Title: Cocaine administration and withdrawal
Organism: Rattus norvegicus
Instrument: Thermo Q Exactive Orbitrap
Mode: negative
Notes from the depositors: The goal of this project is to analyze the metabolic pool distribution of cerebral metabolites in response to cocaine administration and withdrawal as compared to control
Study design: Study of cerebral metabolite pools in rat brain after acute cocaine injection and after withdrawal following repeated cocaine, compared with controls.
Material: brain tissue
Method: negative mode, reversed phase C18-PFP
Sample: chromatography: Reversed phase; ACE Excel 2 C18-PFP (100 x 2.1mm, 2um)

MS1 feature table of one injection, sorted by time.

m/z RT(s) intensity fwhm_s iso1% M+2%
895.0 337 1.9e4 6 - -
848.8 337 1.8e4 3 - -
619.3 337 1.7e4 4 - -
342.9 337 1.7e4 2 - -
604.4 337 1.7e4 4 - -
406.6 337 1.7e4 2 - -
917.1 337 1.6e4 5 - -
455.4 337 1.6e4 3 - -
448.5 337 1.6e4 4 - -
439.4 337 1.6e4 2 - -
671.3 337 1.5e4 5 - -
740.6 337 1.5e4 4 - -
750.5 337 1.4e4 4 - -
493.4 337 1.4e4 2 - -
782.7 337 1.4e4 3 - -
368.2 337 1.4e4 2 - -
487.5 337 1.3e4 3 - -
503.0 337 1.3e4 1 - -
748.6 337 1.1e4 4 - -
407.3 337 1.0e4 3 - -
623.5 337 9.9e3 5 - -
641.1 337 9.4e3 2 - -
745.0 337 8.8e3 2 - -
683.0 337 8.2e3 3 - -
443.8 337 7.6e3 3 - -
736.3 337 6.6e3 3 - -
869.4 337 6.5e3 2 - -
163.1 337 6.4e3 2 - -
881.8 337 5.8e3 3 - -
930.2 337 3.1e4 5 - -
367.2 337 2.5e4 3 - -
657.1 337 2.3e4 3 - -
675.0 337 2.1e4 2 50 -
452.3 337 1.9e4 3 - -
173.0 337 1.8e4 7 - -
352.4 337 1.4e4 3 - -
275.3 337 1.4e4 2 - -
263.4 337 1.2e4 3 - -
670.4 337 1.1e4 4 - -
946.8 337 9.8e3 3 - -
986.9 337 9.5e3 12 - -
801.8 337 8.2e3 3 - -
499.0 337 8.0e3 5 - -
465.6 337 7.1e3 5 - -
726.9 337 7.0e3 3 - -
899.3 338 3.4e4 3 - -
958.2 338 3.1e4 4 - -
391.4 338 2.1e4 5 - -
914.3 338 1.8e4 7 - -
994.0 338 1.8e4 3 - -
706.6 338 1.6e4 4 - -
554.3 338 1.4e4 2 40 -
977.1 338 8.9e3 9 - -
530.5 338 7.6e3 4 - -
474.5 338 7.5e3 10 - -
376.5 338 5.6e3 6 - -
529.2 338 5.6e3 8 - -
592.0 338 3.0e4 3 43 -
578.1 338 2.9e4 3 - -
980.9 338 2.3e4 7 - -
886.6 338 1.9e4 3 - -
498.6 338 1.5e4 4 - -
707.5 338 1.4e4 3 - -
854.7 338 1.4e4 3 - -
927.5 338 1.0e4 5 - -
794.8 338 8.7e3 4 - -
316.3 338 5.8e3 2 - -
862.5 338 3.3e4 9 - -
958.9 338 2.2e4 4 - -
508.6 338 2.2e4 7 - -
941.9 338 1.6e4 5 - -
919.2 338 1.4e4 5 - -
727.7 338 1.2e4 1 - -
993.8 338 1.1e4 5 - -
697.3 338 9.8e3 2 - -
805.0 338 9.6e3 7 - -
713.7 338 9.0e3 4 - -
369.4 338 8.2e3 5 - -
305.3 338 7.0e3 7 - -
580.2 338 6.7e3 4 - -
306.3 338 6.6e3 7 - -
763.5 338 5.7e3 10 - -
506.5 339 2.2e4 5 - -
978.6 339 2.2e4 5 - -
850.6 339 2.1e4 3 - -
928.6 339 1.5e4 7 - -
654.5 339 1.3e4 3 - -
229.0 339 1.2e4 6 - -
911.8 339 1.2e4 5 - -
954.3 339 1.2e4 7 - -
607.9 339 1.1e4 6 - -
966.6 339 9.9e3 5 - -
497.4 339 7.5e3 3 - -
749.8 339 7.3e3 4 - -
960.7 339 7.0e3 2 - -
798.4 339 7.0e3 3 - -
751.9 339 6.7e3 5 - -
910.7 339 6.3e3 3 - -
359.3 339 3.6e4 3 - -
840.2 339 2.7e4 11 - -
904.3 339 2.2e4 4 - -
994.6 339 1.8e4 2 - -
652.3 339 1.8e4 5 - -
691.5 339 1.3e4 3 - -
957.2 339 1.1e4 4 - -
951.7 339 1.0e4 3 - -
998.7 339 7.6e3 4 - -
599.1 339 7.0e3 3 - -
582.5 339 5.8e3 4 - -
729.5 340 1.9e4 8 - -
944.0 340 1.5e4 1 - -
625.2 340 1.5e4 3 58 -
642.7 340 1.4e4 3 - -
912.8 340 1.4e4 3 - -
872.6 340 1.2e4 2 - -
655.3 340 1.1e4 4 - -
357.2 340 8.8e3 2 - -
992.3 340 7.7e3 6 - -
976.1 340 7.1e3 5 - -
706.8 340 6.6e3 3 - -
577.4 340 6.5e3 3 - -
736.5 340 6.2e3 3 - -
275.3 340 3.4e4 2 19 -
855.3 340 3.2e4 3 30 -
295.3 340 3.0e4 2 - -
219.2 340 2.7e4 3 23 -
257.3 340 2.5e4 2 - -
916.4 340 2.2e4 5 - -
393.3 340 2.2e4 4 - -
701.6 340 1.8e4 10 - -
583.9 340 1.7e4 3 - -
955.2 340 1.6e4 6 - -
324.5 340 1.3e4 3 - -
769.9 340 1.1e4 3 74 -
989.4 340 1.1e4 4 - -
895.5 340 8.8e3 12 - -
814.6 340 8.4e3 3 - -
343.4 340 6.6e3 5 - -
383.5 340 6.4e3 4 - -
651.0 340 3.0e4 5 - -
896.7 340 2.2e4 4 - -
834.9 340 1.7e4 8 - -
654.8 340 1.6e4 4 - -
993.2 340 1.5e4 9 - -
945.9 340 1.1e4 6 - -
641.9 340 1.0e4 7 - -
622.7 340 9.8e3 3 - -
539.4 340 8.4e3 5 - -
984.7 340 7.9e3 5 - -
967.6 340 6.6e3 5 - -
271.3 340 5.9e3 3 - -
861.5 341 3.0e4 10 - -
392.5 341 2.5e4 9 - -
339.4 341 1.7e4 7 - -
792.4 341 1.5e4 6 - -
818.2 341 1.4e4 5 - -
850.8 341 1.3e4 2 - -
538.4 341 1.3e4 2 - -
929.5 341 1.3e4 8 - -
931.4 341 1.2e4 5 - -
628.5 341 1.2e4 3 - -
705.5 341 1.0e4 3 - -
714.8 341 7.9e3 4 - -
523.4 341 7.6e3 4 - -
289.0 341 5.8e3 4 - -
668.6 341 2.2e4 6 55 -
728.7 341 1.7e4 9 - -
919.9 341 1.4e4 4 - -
932.1 341 1.1e4 5 - -
704.7 341 1.0e4 4 - -
997.0 341 9.6e3 3 - -
772.0 341 9.4e3 6 - -
695.3 341 9.1e3 4 - -
784.6 341 8.6e3 4 - -
843.3 341 8.1e3 7 - -
720.5 341 7.6e3 5 - -
797.0 342 3.4e4 3 - -
681.0 342 2.3e4 8 69 -
688.5 342 2.2e4 13 - -
857.2 342 1.6e4 2 - -
927.1 342 1.5e4 7 - -
882.2 342 1.5e4 6 - -
679.6 342 1.3e4 7 - -
652.7 342 1.3e4 2 - -
981.8 342 1.2e4 8 - -
806.1 342 1.2e4 6 - -
658.8 342 7.4e3 4 - -
860.4 342 2.4e4 10 - -
913.3 342 2.0e4 6 - -
686.5 342 1.9e4 13 - -
594.0 342 1.8e4 2 - -
685.5 342 1.6e4 3 - -
580.3 342 1.5e4 3 - -
933.3 342 1.2e4 4 - -
827.6 342 1.2e4 6 - -
938.3 342 1.1e4 6 65 -
870.9 342 1.0e4 6 - -
922.7 342 9.5e3 8 - -
911.3 342 8.9e3 3 - -
881.2 342 8.3e3 3 - -
